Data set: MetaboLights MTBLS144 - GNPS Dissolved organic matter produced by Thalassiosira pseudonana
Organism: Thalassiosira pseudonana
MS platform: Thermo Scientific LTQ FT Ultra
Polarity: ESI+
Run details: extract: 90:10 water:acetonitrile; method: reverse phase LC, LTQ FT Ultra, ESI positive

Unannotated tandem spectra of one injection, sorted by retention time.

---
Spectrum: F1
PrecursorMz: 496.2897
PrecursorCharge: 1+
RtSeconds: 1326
mz_values: [302.982, 348.945, 359.027, 371.108, 377.091, 387.075, 404.819, 414.347, 415.036, 422.785, 432.731, 433.357, 460.218, 460.862]
intensity_values: [2.4, 4.6, 8.6, 15.0, 3.4, 15.7, 13.6, 8.9, 58.0, 3.4, 59.0, 2.4, 12.5, 100.0]

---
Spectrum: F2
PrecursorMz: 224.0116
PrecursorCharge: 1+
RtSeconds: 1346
mz_values: [149.055, 182.094, 182.951, 183.959, 187.137]
intensity_values: [10.7, 13.3, 100.0, 3.7, 2.1]

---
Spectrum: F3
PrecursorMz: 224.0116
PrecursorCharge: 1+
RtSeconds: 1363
mz_values: [149.033, 166.014, 166.956, 177.063, 181.970, 182.901, 183.970]
intensity_values: [10.7, 3.7, 10.3, 3.5, 6.2, 100.0, 3.0]

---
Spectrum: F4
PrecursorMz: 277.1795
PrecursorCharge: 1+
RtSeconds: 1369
mz_values: [165.046, 203.246, 221.017, 235.189, 236.089]
intensity_values: [19.0, 2.2, 100.0, 18.1, 3.2]

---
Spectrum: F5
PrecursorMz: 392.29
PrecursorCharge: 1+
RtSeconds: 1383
mz_values: [149.067, 150.037, 167.003, 278.968, 279.990]
intensity_values: [100.0, 8.7, 21.9, 19.6, 2.6]

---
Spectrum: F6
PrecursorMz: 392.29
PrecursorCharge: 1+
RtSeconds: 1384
mz_values: [149.068, 150.035, 166.983, 260.044, 278.920, 279.758]
intensity_values: [100.0, 7.8, 24.6, 2.1, 18.8, 3.4]

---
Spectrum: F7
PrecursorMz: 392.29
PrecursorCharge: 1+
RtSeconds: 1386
mz_values: [148.961, 150.016, 166.989, 168.099, 260.285, 278.901, 279.999]
intensity_values: [100.0, 7.2, 24.3, 2.0, 3.3, 17.7, 2.6]

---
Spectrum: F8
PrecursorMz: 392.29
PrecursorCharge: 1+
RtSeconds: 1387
mz_values: [149.023, 150.035, 166.949, 278.867, 280.079]
intensity_values: [100.0, 7.1, 23.4, 18.0, 2.2]

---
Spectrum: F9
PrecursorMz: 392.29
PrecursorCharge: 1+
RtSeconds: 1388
mz_values: [149.012, 150.035, 166.948, 278.951, 280.097]
intensity_values: [100.0, 8.3, 26.2, 18.9, 2.5]

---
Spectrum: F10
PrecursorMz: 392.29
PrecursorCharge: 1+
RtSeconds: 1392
mz_values: [149.069, 150.022, 166.973, 168.097, 278.958, 279.964]
intensity_values: [100.0, 7.0, 21.7, 2.1, 18.8, 2.5]

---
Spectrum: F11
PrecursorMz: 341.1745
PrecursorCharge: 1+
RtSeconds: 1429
mz_values: [229.006, 230.037, 285.094, 286.055]
intensity_values: [30.2, 4.5, 100.0, 15.7]

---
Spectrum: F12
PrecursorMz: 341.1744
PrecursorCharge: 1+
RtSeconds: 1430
mz_values: [229.041, 230.065, 285.140, 286.084]
intensity_values: [29.9, 4.4, 100.0, 15.8]

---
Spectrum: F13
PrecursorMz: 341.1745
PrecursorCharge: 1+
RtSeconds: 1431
mz_values: [229.001, 230.068, 285.099, 286.080]
intensity_values: [30.8, 3.8, 100.0, 15.8]

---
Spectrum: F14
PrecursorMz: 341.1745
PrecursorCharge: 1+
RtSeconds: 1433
mz_values: [229.062, 229.986, 285.047, 286.112]
intensity_values: [33.4, 4.2, 100.0, 15.9]

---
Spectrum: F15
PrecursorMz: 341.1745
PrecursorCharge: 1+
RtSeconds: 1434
mz_values: [229.086, 229.988, 285.037, 286.124]
intensity_values: [29.9, 4.3, 100.0, 17.1]

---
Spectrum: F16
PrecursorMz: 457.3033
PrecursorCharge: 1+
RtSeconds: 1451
mz_values: [253.855, 293.246, 330.722, 331.257, 333.274, 334.703, 375.019, 375.917, 399.074, 409.660, 410.897, 415.138, 416.084, 420.993]
intensity_values: [4.5, 5.5, 3.4, 3.7, 5.2, 5.1, 4.3, 4.8, 100.0, 5.0, 6.2, 11.6, 11.0, 5.1]

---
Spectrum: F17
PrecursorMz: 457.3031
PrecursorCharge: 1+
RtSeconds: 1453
mz_values: [289.003, 320.157, 352.130, 358.031, 374.341, 388.764, 398.099, 399.088, 401.058, 409.937, 410.827, 415.235, 415.917, 416.731]
intensity_values: [5.1, 4.9, 3.9, 4.1, 4.8, 4.7, 9.8, 100.0, 3.3, 9.1, 9.6, 16.4, 22.9, 5.1]

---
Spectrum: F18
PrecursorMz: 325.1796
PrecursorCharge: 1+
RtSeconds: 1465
mz_values: [212.068, 268.158, 269.099, 294.078, 295.116, 296.111, 309.119]
intensity_values: [5.2, 47.9, 14.3, 3.8, 100.0, 20.0, 3.4]

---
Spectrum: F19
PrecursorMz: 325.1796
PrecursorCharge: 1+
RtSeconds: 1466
mz_values: [212.090, 268.124, 269.112, 293.112, 294.134, 295.092, 296.144, 309.208, 325.179]
intensity_values: [4.1, 39.3, 14.1, 2.5, 3.5, 100.0, 18.1, 2.7, 83.4]

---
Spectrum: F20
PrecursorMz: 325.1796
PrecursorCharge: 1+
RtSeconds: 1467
mz_values: [212.085, 268.162, 269.010, 270.156, 293.158, 294.145, 295.116, 296.103, 309.145]
intensity_values: [4.9, 49.7, 18.2, 2.2, 2.4, 3.8, 100.0, 21.4, 3.8]

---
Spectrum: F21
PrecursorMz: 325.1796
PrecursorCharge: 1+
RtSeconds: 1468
mz_values: [212.051, 268.134, 269.078, 270.136, 283.907, 293.155, 294.119, 295.118, 296.105]
intensity_values: [11.9, 100.0, 26.0, 3.1, 2.0, 2.6, 2.5, 92.4, 18.5]

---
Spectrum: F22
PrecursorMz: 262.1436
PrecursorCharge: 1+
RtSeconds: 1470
mz_values: [146.054, 147.065, 160.208, 186.144, 188.124, 202.075, 203.156, 206.050, 207.050, 219.110, 220.038, 232.066, 246.090, 247.202]
intensity_values: [10.4, 2.5, 4.2, 4.7, 2.7, 37.8, 19.7, 100.0, 16.0, 7.1, 2.4, 23.0, 7.8, 3.7]

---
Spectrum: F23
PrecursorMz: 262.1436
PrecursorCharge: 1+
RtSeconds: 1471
mz_values: [146.175, 147.074, 186.075, 202.102, 203.120, 206.010, 207.081, 219.040, 219.891, 221.011, 232.043, 232.938, 246.042, 247.221]
intensity_values: [14.6, 4.7, 9.1, 29.8, 12.6, 100.0, 12.1, 8.6, 5.3, 5.0, 17.3, 2.9, 10.4, 6.3]

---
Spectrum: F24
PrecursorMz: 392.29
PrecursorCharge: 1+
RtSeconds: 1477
mz_values: [148.983, 150.023, 167.013, 278.848, 279.962]
intensity_values: [100.0, 8.7, 23.2, 18.7, 3.0]

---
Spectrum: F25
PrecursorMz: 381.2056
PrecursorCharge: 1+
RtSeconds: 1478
mz_values: [269.074, 270.035, 325.123, 326.165]
intensity_values: [67.2, 12.0, 100.0, 22.9]

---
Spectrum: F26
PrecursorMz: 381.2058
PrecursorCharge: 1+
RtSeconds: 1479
mz_values: [269.092, 270.089, 325.165, 326.064]
intensity_values: [59.8, 10.2, 100.0, 19.3]

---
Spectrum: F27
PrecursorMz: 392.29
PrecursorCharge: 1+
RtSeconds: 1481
mz_values: [148.960, 150.018, 166.984, 260.223, 278.912, 280.112]
intensity_values: [100.0, 7.9, 22.2, 3.9, 18.1, 2.7]

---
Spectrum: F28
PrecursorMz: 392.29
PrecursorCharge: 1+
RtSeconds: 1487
mz_values: [148.983, 150.014, 166.947, 278.875, 279.950]
intensity_values: [100.0, 8.4, 25.9, 18.0, 3.6]

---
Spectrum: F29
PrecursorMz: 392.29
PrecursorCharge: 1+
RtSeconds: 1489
mz_values: [148.987, 150.036, 166.967, 168.020, 278.893, 279.965]
intensity_values: [100.0, 7.8, 18.7, 2.7, 18.7, 2.7]

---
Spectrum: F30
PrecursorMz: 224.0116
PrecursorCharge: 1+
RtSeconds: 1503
mz_values: [149.109, 168.095, 181.136, 182.935, 184.023, 195.187, 196.152, 197.192]
intensity_values: [5.7, 3.1, 3.1, 100.0, 6.6, 5.0, 10.5, 2.2]

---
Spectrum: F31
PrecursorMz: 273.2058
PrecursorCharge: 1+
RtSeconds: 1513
mz_values: [149.088, 168.080, 185.084, 199.076, 217.066, 231.997, 241.079, 259.004]
intensity_values: [3.9, 2.3, 23.6, 59.7, 5.6, 2.0, 100.0, 3.3]

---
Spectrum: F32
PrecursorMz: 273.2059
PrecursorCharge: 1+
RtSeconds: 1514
mz_values: [139.152, 149.005, 168.097, 185.087, 199.080, 216.926, 241.055, 259.003]
intensity_values: [2.4, 2.5, 2.5, 21.8, 56.7, 4.1, 100.0, 5.7]

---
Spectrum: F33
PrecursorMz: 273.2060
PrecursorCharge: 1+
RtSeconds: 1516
mz_values: [149.194, 167.984, 185.065, 199.066, 216.942, 241.049, 259.101]
intensity_values: [3.0, 4.2, 26.0, 60.2, 3.1, 100.0, 2.8]

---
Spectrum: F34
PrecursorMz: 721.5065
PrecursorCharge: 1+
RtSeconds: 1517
mz_values: [421.241, 474.757, 534.008, 582.073, 595.363, 660.493, 663.413, 670.741, 674.449, 675.217, 675.794, 676.535, 685.279, 693.173]
intensity_values: [44.3, 49.9, 35.4, 55.0, 83.9, 47.3, 43.6, 79.5, 48.6, 51.6, 75.6, 49.2, 84.5, 100.0]

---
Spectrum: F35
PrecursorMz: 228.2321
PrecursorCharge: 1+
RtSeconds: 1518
mz_values: [83.051, 88.091, 91.091, 102.131, 103.000, 111.111, 114.039, 121.119, 158.144, 158.959, 186.198, 186.978, 191.167, 192.124]
intensity_values: [8.5, 100.0, 10.5, 96.0, 10.3, 8.9, 7.1, 9.7, 12.8, 63.0, 10.8, 23.9, 75.6, 22.2]

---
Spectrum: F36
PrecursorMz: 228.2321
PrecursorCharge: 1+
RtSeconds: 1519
mz_values: [74.088, 88.112, 102.090, 121.116, 130.138, 135.078, 149.134, 158.176, 158.983, 172.128, 186.190, 186.969, 191.159, 192.203]
intensity_values: [15.5, 100.0, 93.5, 15.6, 21.3, 17.6, 12.0, 11.2, 76.8, 16.0, 10.6, 22.0, 64.5, 10.7]

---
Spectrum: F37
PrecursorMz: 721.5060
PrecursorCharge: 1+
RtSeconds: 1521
mz_values: [303.298, 343.088, 469.099, 533.770, 586.022, 595.560, 619.018, 673.868, 674.574, 675.995, 678.650, 679.730, 684.584, 692.264]
intensity_values: [25.7, 23.4, 40.3, 40.4, 33.3, 35.1, 25.3, 68.5, 100.0, 80.7, 40.2, 34.8, 37.7, 22.5]

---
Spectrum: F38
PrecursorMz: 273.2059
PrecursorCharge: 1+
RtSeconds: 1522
mz_values: [111.057, 115.081, 128.985, 143.036, 161.040, 168.099, 185.167, 199.074, 213.946, 240.967]
intensity_values: [18.1, 4.3, 8.3, 100.0, 72.3, 2.3, 5.4, 13.0, 2.4, 29.2]

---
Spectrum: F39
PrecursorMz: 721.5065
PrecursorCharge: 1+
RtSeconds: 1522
mz_values: [305.284, 319.303, 430.366, 469.035, 469.971, 485.915, 533.872, 534.841, 583.346, 653.682, 673.633, 674.986, 675.779, 689.217]
intensity_values: [41.7, 52.3, 42.6, 76.1, 40.4, 78.6, 52.8, 40.9, 46.6, 35.8, 52.8, 100.0, 63.0, 39.2]

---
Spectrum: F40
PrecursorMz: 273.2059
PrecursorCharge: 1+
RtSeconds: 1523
mz_values: [111.056, 115.139, 129.146, 142.976, 160.988, 168.052, 185.125, 198.989, 213.897, 232.015, 240.963]
intensity_values: [12.4, 3.1, 9.6, 100.0, 73.5, 2.8, 4.0, 10.6, 2.1, 2.1, 19.5]

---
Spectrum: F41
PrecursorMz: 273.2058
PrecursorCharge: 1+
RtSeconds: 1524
mz_values: [111.088, 115.093, 129.046, 143.030, 160.985, 168.085, 185.026, 199.109, 231.964, 240.998]
intensity_values: [13.1, 2.9, 6.5, 100.0, 71.3, 4.4, 3.8, 16.0, 3.6, 32.8]

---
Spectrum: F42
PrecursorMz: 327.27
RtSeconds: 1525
mz_values: [111.060, 129.117, 140.947, 143.038, 155.132, 213.148, 227.068, 267.201, 269.148, 270.133, 281.311, 285.880, 286.936, 291.140]
intensity_values: [31.2, 37.0, 29.1, 35.8, 34.2, 45.4, 47.2, 40.5, 36.6, 42.1, 85.7, 100.0, 34.3, 68.2]

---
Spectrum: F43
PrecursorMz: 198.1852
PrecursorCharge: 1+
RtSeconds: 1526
mz_values: [81.052, 83.110, 93.122, 96.066, 109.039, 111.082, 114.117, 114.985, 139.088, 151.147, 155.954, 156.926, 157.920, 167.138]
intensity_values: [24.1, 53.6, 26.0, 6.2, 16.8, 21.4, 13.0, 5.5, 9.8, 15.3, 100.0, 65.3, 6.1, 17.9]

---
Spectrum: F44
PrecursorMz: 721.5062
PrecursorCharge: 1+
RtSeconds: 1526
mz_values: [331.308, 463.225, 467.202, 469.252, 534.111, 534.833, 575.155, 629.708, 634.700, 654.006, 669.817, 674.043, 674.812, 675.856]
intensity_values: [22.5, 24.1, 20.8, 26.2, 34.9, 37.8, 24.0, 17.5, 25.8, 40.2, 22.1, 19.5, 100.0, 61.2]

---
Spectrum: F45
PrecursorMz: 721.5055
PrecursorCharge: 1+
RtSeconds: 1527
mz_values: [413.363, 505.244, 575.390, 576.322, 585.958, 594.240, 596.622, 632.062, 661.707, 674.435, 675.062, 675.942, 679.348, 681.277]
intensity_values: [26.5, 24.2, 61.3, 28.7, 41.6, 40.0, 22.8, 30.1, 51.3, 100.0, 37.9, 58.2, 27.0, 51.7]

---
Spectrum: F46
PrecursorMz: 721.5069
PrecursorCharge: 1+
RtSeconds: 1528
mz_values: [327.911, 346.976, 448.854, 481.839, 514.189, 541.075, 585.684, 641.408, 644.339, 652.666, 675.078, 675.956, 680.983, 684.721]
intensity_values: [51.2, 61.6, 56.1, 70.5, 50.6, 51.5, 100.0, 58.2, 53.7, 73.4, 88.0, 63.0, 86.3, 77.4]

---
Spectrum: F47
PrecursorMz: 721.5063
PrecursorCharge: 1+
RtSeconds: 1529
mz_values: [484.422, 533.762, 565.053, 595.411, 634.942, 639.030, 644.544, 652.777, 653.299, 658.202, 674.754, 679.113, 681.061, 684.003]
intensity_values: [20.0, 81.5, 22.6, 64.2, 14.1, 13.8, 32.2, 13.3, 24.5, 31.1, 100.0, 18.5, 15.1, 23.1]

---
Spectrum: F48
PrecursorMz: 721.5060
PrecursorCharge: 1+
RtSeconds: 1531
mz_values: [373.052, 469.089, 518.164, 535.398, 567.415, 627.177, 652.136, 652.937, 657.763, 675.010, 675.574, 676.447, 684.480, 695.160]
intensity_values: [40.4, 100.0, 50.0, 65.5, 37.3, 51.5, 46.2, 45.1, 44.5, 61.0, 76.3, 50.6, 42.8, 67.1]

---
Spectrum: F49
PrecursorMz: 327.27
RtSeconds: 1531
mz_values: [111.112, 129.167, 143.189, 155.099, 213.244, 215.042, 227.160, 229.081, 233.028, 267.205, 270.150, 281.139, 285.847, 291.230]
intensity_values: [26.5, 52.8, 34.4, 31.2, 33.6, 90.2, 40.3, 31.3, 39.4, 32.3, 28.7, 81.0, 92.3, 100.0]

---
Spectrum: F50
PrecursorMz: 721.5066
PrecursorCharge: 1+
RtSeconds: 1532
mz_values: [386.787, 413.437, 471.099, 534.004, 596.017, 622.058, 638.885, 652.067, 673.842, 674.442, 675.033, 676.171, 679.103, 680.015]
intensity_values: [28.8, 26.8, 23.7, 82.7, 38.2, 27.7, 21.4, 27.9, 32.1, 100.0, 31.4, 22.5, 33.3, 46.8]

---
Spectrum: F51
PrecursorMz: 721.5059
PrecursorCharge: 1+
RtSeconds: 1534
mz_values: [469.237, 492.227, 499.312, 533.838, 595.054, 595.606, 645.909, 652.243, 664.790, 674.253, 674.987, 675.964, 676.648, 677.323]
intensity_values: [29.6, 25.0, 27.0, 31.9, 69.7, 20.4, 22.0, 23.4, 63.2, 81.4, 100.0, 49.0, 29.6, 21.4]

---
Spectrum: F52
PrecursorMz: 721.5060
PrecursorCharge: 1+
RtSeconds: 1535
mz_values: [343.020, 375.260, 468.519, 469.291, 534.266, 560.408, 584.135, 595.416, 596.241, 658.034, 662.750, 664.700, 674.849, 676.597]
intensity_values: [49.8, 49.2, 48.3, 81.4, 57.6, 58.1, 59.5, 44.8, 39.3, 37.6, 46.1, 37.8, 100.0, 62.3]

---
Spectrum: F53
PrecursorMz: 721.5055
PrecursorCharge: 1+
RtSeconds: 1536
mz_values: [275.121, 343.102, 352.267, 454.063, 479.483, 533.920, 580.492, 584.605, 595.264, 628.057, 654.487, 674.135, 677.084, 685.212]
intensity_values: [18.1, 53.5, 23.7, 28.7, 17.9, 100.0, 20.6, 26.7, 21.5, 19.7, 18.3, 45.1, 67.8, 42.5]

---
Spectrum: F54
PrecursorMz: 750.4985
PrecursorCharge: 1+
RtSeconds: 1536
mz_values: [247.214, 266.175, 291.152, 335.257, 500.180, 615.898, 617.394, 682.012, 692.922, 701.485, 704.157, 705.276, 713.878, 715.145]
intensity_values: [45.4, 28.6, 100.0, 44.4, 29.9, 26.0, 64.4, 60.5, 43.8, 30.4, 52.0, 67.0, 33.5, 28.7]

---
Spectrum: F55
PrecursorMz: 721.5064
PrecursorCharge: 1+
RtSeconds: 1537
mz_values: [363.738, 405.203, 449.064, 470.068, 517.159, 550.630, 555.488, 595.210, 661.454, 662.260, 662.979, 675.078, 678.541, 692.591]
intensity_values: [35.5, 23.1, 26.8, 44.6, 30.7, 37.4, 45.3, 30.4, 34.8, 24.3, 40.3, 100.0, 36.4, 26.4]

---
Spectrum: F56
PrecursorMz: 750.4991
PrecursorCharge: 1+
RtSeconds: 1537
mz_values: [291.225, 484.964, 527.070, 545.235, 571.396, 607.173, 658.257, 664.509, 667.986, 691.495, 702.723, 704.487, 705.348, 705.988]
intensity_values: [61.5, 60.4, 66.4, 45.4, 59.7, 40.5, 98.4, 48.1, 39.1, 63.5, 46.9, 100.0, 97.2, 93.4]

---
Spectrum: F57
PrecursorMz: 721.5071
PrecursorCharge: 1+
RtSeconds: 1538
mz_values: [263.147, 327.729, 329.290, 448.814, 508.118, 577.697, 583.100, 599.741, 653.870, 663.042, 675.126, 676.221, 679.744, 680.557]
intensity_values: [22.8, 19.5, 18.5, 26.1, 22.5, 22.6, 28.2, 16.1, 15.5, 13.7, 100.0, 21.9, 21.0, 44.9]

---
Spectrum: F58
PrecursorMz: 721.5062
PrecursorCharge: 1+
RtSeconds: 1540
mz_values: [532.256, 533.997, 585.170, 595.318, 637.241, 648.493, 650.411, 652.789, 660.491, 674.088, 674.704, 675.680, 678.759, 685.321]
intensity_values: [17.5, 47.4, 44.9, 37.0, 21.2, 46.7, 19.8, 35.5, 36.9, 100.0, 59.4, 26.2, 34.6, 23.9]

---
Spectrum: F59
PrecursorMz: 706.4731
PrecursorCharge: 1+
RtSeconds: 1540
mz_values: [289.310, 291.364, 327.298, 453.179, 501.040, 537.633, 560.944, 569.893, 579.194, 660.227, 660.969, 662.045, 668.676, 670.411]
intensity_values: [30.1, 53.3, 27.2, 31.2, 36.6, 26.9, 41.5, 27.0, 45.5, 27.0, 100.0, 28.1, 45.7, 33.0]

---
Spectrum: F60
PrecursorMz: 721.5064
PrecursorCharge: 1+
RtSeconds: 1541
mz_values: [327.888, 496.017, 534.892, 584.929, 593.756, 595.369, 603.536, 638.961, 639.636, 662.896, 663.557, 674.775, 676.534, 679.959]
intensity_values: [32.3, 22.9, 23.4, 38.6, 29.5, 100.0, 18.7, 48.2, 20.0, 22.3, 22.2, 84.1, 21.9, 25.3]

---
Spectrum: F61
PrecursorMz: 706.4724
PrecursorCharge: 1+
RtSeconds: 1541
mz_values: [235.255, 247.229, 291.189, 327.004, 404.426, 453.308, 465.066, 535.062, 570.692, 579.329, 637.722, 658.957, 659.828, 661.069]
intensity_values: [20.2, 21.4, 61.4, 33.8, 14.6, 44.0, 13.7, 13.5, 28.8, 100.0, 15.4, 16.0, 23.0, 61.2]

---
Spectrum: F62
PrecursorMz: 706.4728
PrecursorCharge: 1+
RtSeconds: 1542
mz_values: [243.085, 247.200, 248.149, 273.282, 291.073, 453.197, 454.088, 579.367, 580.493, 639.596, 660.048, 661.330, 664.785, 669.025]
intensity_values: [17.7, 14.7, 16.4, 17.3, 100.0, 26.3, 15.9, 91.7, 23.4, 26.8, 19.7, 76.6, 21.8, 25.1]

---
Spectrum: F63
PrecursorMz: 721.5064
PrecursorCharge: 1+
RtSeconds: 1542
mz_values: [468.966, 491.218, 534.090, 570.049, 584.225, 595.426, 641.712, 652.848, 674.172, 674.974, 675.789, 679.779, 685.210, 689.138]
intensity_values: [43.4, 24.7, 23.3, 27.8, 31.2, 100.0, 21.4, 35.2, 42.8, 53.3, 30.8, 32.7, 23.3, 23.3]

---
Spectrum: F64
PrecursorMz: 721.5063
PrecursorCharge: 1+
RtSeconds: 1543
mz_values: [498.399, 526.081, 534.004, 595.374, 639.646, 653.821, 659.695, 664.629, 667.720, 674.007, 675.205, 679.479, 685.121, 686.636]
intensity_values: [25.0, 22.3, 65.8, 84.7, 25.0, 33.7, 24.8, 67.6, 30.0, 33.2, 23.0, 100.0, 28.3, 25.1]

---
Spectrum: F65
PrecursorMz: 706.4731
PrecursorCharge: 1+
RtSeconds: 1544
mz_values: [204.967, 244.996, 291.150, 327.052, 335.184, 379.018, 403.207, 453.119, 535.239, 579.491, 580.420, 593.254, 659.621, 661.271]
intensity_values: [44.0, 18.2, 100.0, 67.8, 19.9, 17.1, 19.2, 44.8, 29.9, 66.9, 37.0, 18.2, 36.0, 48.2]

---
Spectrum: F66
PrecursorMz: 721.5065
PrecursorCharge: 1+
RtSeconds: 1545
mz_values: [391.227, 469.065, 479.926, 533.805, 584.448, 595.399, 596.516, 611.251, 655.087, 661.417, 674.599, 675.152, 675.757, 695.306]
intensity_values: [28.9, 69.1, 36.9, 32.0, 45.4, 50.1, 37.8, 37.4, 31.1, 26.3, 53.4, 100.0, 52.0, 32.2]

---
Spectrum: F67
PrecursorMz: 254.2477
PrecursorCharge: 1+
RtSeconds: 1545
mz_values: [81.100, 95.082, 97.117, 111.134, 123.069, 128.169, 135.113, 139.061, 149.126, 163.099, 198.228, 219.227, 220.233, 254.247]
intensity_values: [5.0, 8.2, 6.8, 4.7, 9.0, 3.9, 12.6, 3.9, 17.2, 14.5, 3.5, 100.0, 4.4, 5.4]

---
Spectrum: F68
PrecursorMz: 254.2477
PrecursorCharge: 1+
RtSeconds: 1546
mz_values: [81.114, 97.053, 107.106, 109.136, 111.130, 121.148, 123.091, 137.153, 149.085, 153.099, 163.150, 177.212, 184.189, 219.173]
intensity_values: [5.7, 4.9, 4.4, 8.5, 6.3, 6.3, 8.3, 6.5, 19.9, 5.2, 13.4, 4.4, 3.3, 100.0]

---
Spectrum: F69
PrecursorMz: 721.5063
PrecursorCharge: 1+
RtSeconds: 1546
mz_values: [343.233, 397.838, 534.237, 535.702, 562.942, 601.135, 617.328, 640.113, 654.230, 661.224, 662.143, 675.033, 676.717, 685.214]
intensity_values: [23.1, 28.4, 22.3, 25.3, 21.1, 48.0, 22.1, 62.2, 30.8, 26.3, 44.0, 100.0, 33.2, 31.4]

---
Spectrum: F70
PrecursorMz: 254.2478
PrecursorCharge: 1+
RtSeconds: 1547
mz_values: [95.104, 97.084, 109.105, 111.076, 121.104, 125.070, 128.102, 135.049, 137.104, 139.171, 149.169, 163.119, 177.152, 219.212]
intensity_values: [7.6, 6.4, 8.4, 5.0, 9.1, 4.6, 3.5, 14.5, 6.5, 4.3, 16.0, 16.6, 4.5, 100.0]

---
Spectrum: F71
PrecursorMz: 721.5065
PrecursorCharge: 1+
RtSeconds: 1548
mz_values: [469.035, 508.703, 552.261, 565.417, 595.492, 596.190, 613.542, 633.002, 634.770, 638.909, 653.897, 662.998, 674.128, 675.015]
intensity_values: [34.5, 28.6, 33.1, 39.6, 30.2, 100.0, 36.8, 27.3, 72.9, 31.8, 27.3, 31.9, 45.5, 88.5]

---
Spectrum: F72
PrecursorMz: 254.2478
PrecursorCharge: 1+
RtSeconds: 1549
mz_values: [81.051, 97.035, 109.090, 111.138, 114.149, 123.116, 135.116, 137.103, 149.118, 163.131, 167.188, 170.108, 177.181, 219.236]
intensity_values: [6.1, 7.5, 6.7, 4.5, 3.5, 7.1, 16.6, 5.4, 18.6, 15.8, 3.6, 2.9, 3.3, 100.0]

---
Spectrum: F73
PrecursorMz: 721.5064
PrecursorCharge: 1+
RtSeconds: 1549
mz_values: [342.963, 441.085, 469.105, 507.158, 511.346, 595.022, 596.582, 614.805, 630.732, 643.032, 656.911, 661.403, 675.004, 679.547]
intensity_values: [36.7, 51.2, 55.4, 55.3, 35.9, 39.6, 66.3, 57.3, 39.6, 70.7, 84.8, 67.0, 100.0, 50.1]

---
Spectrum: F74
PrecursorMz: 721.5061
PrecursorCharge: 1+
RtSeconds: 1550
mz_values: [228.224, 342.936, 382.339, 453.929, 533.950, 548.168, 568.741, 576.747, 595.405, 631.053, 674.542, 675.914, 678.912, 684.151]
intensity_values: [30.6, 52.1, 21.3, 20.8, 31.5, 20.3, 19.8, 25.2, 100.0, 33.6, 41.6, 30.6, 26.0, 27.1]

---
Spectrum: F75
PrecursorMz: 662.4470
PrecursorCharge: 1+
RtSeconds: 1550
mz_values: [246.943, 248.218, 283.287, 291.290, 334.947, 440.984, 492.309, 495.257, 551.103, 555.589, 573.388, 607.199, 617.287, 618.361]
intensity_values: [9.3, 8.6, 8.0, 39.1, 15.2, 5.8, 8.7, 29.5, 46.2, 5.3, 8.7, 100.0, 27.3, 7.7]

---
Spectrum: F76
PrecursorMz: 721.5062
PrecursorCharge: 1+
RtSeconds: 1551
mz_values: [385.361, 469.125, 487.051, 534.023, 536.115, 576.055, 611.922, 644.336, 651.777, 652.960, 662.598, 663.411, 675.289, 676.272]
intensity_values: [34.7, 58.6, 41.7, 87.3, 43.1, 45.4, 38.9, 36.9, 83.5, 100.0, 36.2, 72.8, 51.0, 86.3]

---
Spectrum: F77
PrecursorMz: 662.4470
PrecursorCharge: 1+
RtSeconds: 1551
mz_values: [247.234, 289.242, 291.255, 293.053, 309.311, 335.190, 491.380, 495.138, 511.619, 551.179, 592.590, 606.565, 607.261, 617.266]
intensity_values: [7.5, 7.6, 17.7, 7.3, 10.1, 20.3, 10.6, 17.9, 7.3, 100.0, 10.7, 8.3, 65.7, 18.6]

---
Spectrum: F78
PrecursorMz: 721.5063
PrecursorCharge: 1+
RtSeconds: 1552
mz_values: [453.264, 469.414, 516.422, 533.982, 566.615, 582.539, 595.314, 639.130, 639.795, 657.284, 662.103, 674.231, 676.698, 692.121]
intensity_values: [31.0, 44.1, 49.0, 79.2, 43.0, 32.4, 94.1, 33.9, 29.3, 100.0, 43.8, 75.3, 36.6, 31.1]

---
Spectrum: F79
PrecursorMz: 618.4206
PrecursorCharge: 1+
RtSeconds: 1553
mz_values: [177.201, 247.208, 273.136, 279.074, 292.258, 315.151, 316.892, 334.950, 359.033, 447.281, 485.405, 571.637, 573.202, 574.186]
intensity_values: [14.1, 26.2, 9.3, 14.4, 14.1, 15.4, 12.9, 16.0, 27.9, 40.6, 9.1, 17.9, 100.0, 16.8]

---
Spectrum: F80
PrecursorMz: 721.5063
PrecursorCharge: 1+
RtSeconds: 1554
mz_values: [343.073, 431.252, 469.350, 563.441, 593.019, 594.163, 594.953, 607.562, 674.177, 674.890, 675.397, 682.452, 684.559, 688.585]
intensity_values: [81.9, 39.7, 66.7, 42.2, 54.3, 48.3, 47.1, 59.2, 97.3, 56.4, 100.0, 41.9, 61.9, 41.3]

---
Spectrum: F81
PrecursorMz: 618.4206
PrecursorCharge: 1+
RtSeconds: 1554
mz_values: [205.125, 221.208, 235.147, 247.245, 291.204, 335.004, 403.128, 447.145, 447.998, 529.241, 558.712, 571.161, 573.135, 576.628]
intensity_values: [19.7, 20.5, 25.7, 54.9, 72.9, 19.1, 23.3, 80.2, 31.8, 34.6, 19.3, 43.7, 100.0, 17.5]

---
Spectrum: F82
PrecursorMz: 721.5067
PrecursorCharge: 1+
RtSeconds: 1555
mz_values: [328.139, 343.134, 454.301, 483.145, 578.604, 595.315, 598.670, 653.997, 662.819, 674.106, 674.705, 676.036, 678.231, 680.343]
intensity_values: [39.5, 85.1, 38.5, 42.6, 60.4, 46.5, 55.7, 100.0, 38.7, 54.2, 51.5, 59.2, 49.0, 43.5]

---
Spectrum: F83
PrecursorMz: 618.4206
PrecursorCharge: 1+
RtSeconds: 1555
mz_values: [221.107, 235.018, 247.241, 289.139, 291.171, 317.218, 322.874, 335.061, 359.130, 447.037, 529.311, 550.835, 573.099, 574.040]
intensity_values: [7.8, 18.7, 27.1, 22.0, 98.4, 12.7, 7.5, 14.4, 8.4, 37.6, 10.8, 7.5, 100.0, 33.6]

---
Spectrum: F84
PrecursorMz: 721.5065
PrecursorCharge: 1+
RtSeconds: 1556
mz_values: [469.377, 527.200, 533.890, 535.048, 545.644, 594.347, 595.386, 614.640, 673.945, 674.563, 675.669, 685.558, 688.061, 692.276]
intensity_values: [45.9, 35.9, 46.2, 68.7, 64.3, 71.9, 73.0, 67.4, 100.0, 98.1, 48.9, 77.6, 46.5, 30.6]

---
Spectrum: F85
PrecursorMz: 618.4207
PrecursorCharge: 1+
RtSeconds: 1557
mz_values: [177.006, 273.269, 289.127, 291.143, 292.256, 359.297, 362.878, 447.165, 448.114, 550.889, 572.216, 573.222, 574.398, 576.822]
intensity_values: [8.6, 17.7, 8.6, 100.0, 11.6, 30.9, 13.5, 37.3, 15.6, 12.6, 18.7, 62.5, 10.4, 9.5]

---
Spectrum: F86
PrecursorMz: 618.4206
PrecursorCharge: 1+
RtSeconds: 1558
mz_values: [191.142, 247.238, 261.316, 291.184, 292.138, 335.124, 447.148, 481.111, 492.247, 536.349, 549.074, 571.283, 573.282, 580.732]
intensity_values: [8.4, 9.5, 14.7, 100.0, 15.8, 9.5, 19.4, 22.3, 11.1, 7.6, 8.2, 10.0, 64.5, 8.4]

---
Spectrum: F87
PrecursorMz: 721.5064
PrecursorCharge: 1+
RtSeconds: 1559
mz_values: [311.161, 338.068, 343.139, 468.990, 478.950, 501.344, 595.532, 602.185, 614.217, 662.908, 664.102, 674.739, 675.584, 680.844]
intensity_values: [16.0, 15.3, 44.4, 18.2, 16.3, 38.9, 38.2, 19.7, 27.8, 35.4, 22.7, 100.0, 18.2, 23.0]

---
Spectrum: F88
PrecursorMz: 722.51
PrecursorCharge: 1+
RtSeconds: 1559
mz_values: [453.053, 469.365, 480.169, 506.692, 595.352, 640.240, 655.200, 661.460, 674.822, 675.903, 676.717, 678.559, 680.186, 680.776]
intensity_values: [23.2, 37.5, 27.5, 31.9, 100.0, 20.8, 20.7, 55.2, 34.3, 61.4, 25.5, 22.8, 26.2, 27.3]

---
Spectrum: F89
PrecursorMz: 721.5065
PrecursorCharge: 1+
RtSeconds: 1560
mz_values: [441.083, 453.183, 467.094, 492.918, 516.287, 534.007, 596.392, 664.825, 673.671, 674.463, 675.054, 675.968, 679.655, 688.974]
intensity_values: [37.3, 36.7, 70.7, 60.5, 68.9, 100.0, 77.4, 42.6, 56.1, 75.2, 34.5, 34.3, 66.3, 31.8]

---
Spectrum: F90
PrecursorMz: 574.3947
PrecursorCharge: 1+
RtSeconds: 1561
mz_values: [209.083, 247.152, 271.199, 291.188, 315.086, 317.005, 318.955, 319.752, 335.031, 403.119, 404.076, 515.892, 517.126, 529.053]
intensity_values: [22.2, 20.7, 20.4, 69.6, 34.7, 13.4, 18.8, 18.4, 38.3, 100.0, 19.9, 13.7, 12.6, 88.6]

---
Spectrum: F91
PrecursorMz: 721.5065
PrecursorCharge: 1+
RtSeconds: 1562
mz_values: [369.900, 466.180, 469.117, 594.241, 596.233, 614.161, 638.279, 640.104, 652.002, 661.493, 674.288, 674.951, 682.594, 685.000]
intensity_values: [23.8, 43.0, 37.6, 18.3, 53.9, 25.3, 20.5, 30.8, 24.5, 31.2, 21.6, 100.0, 39.7, 21.3]
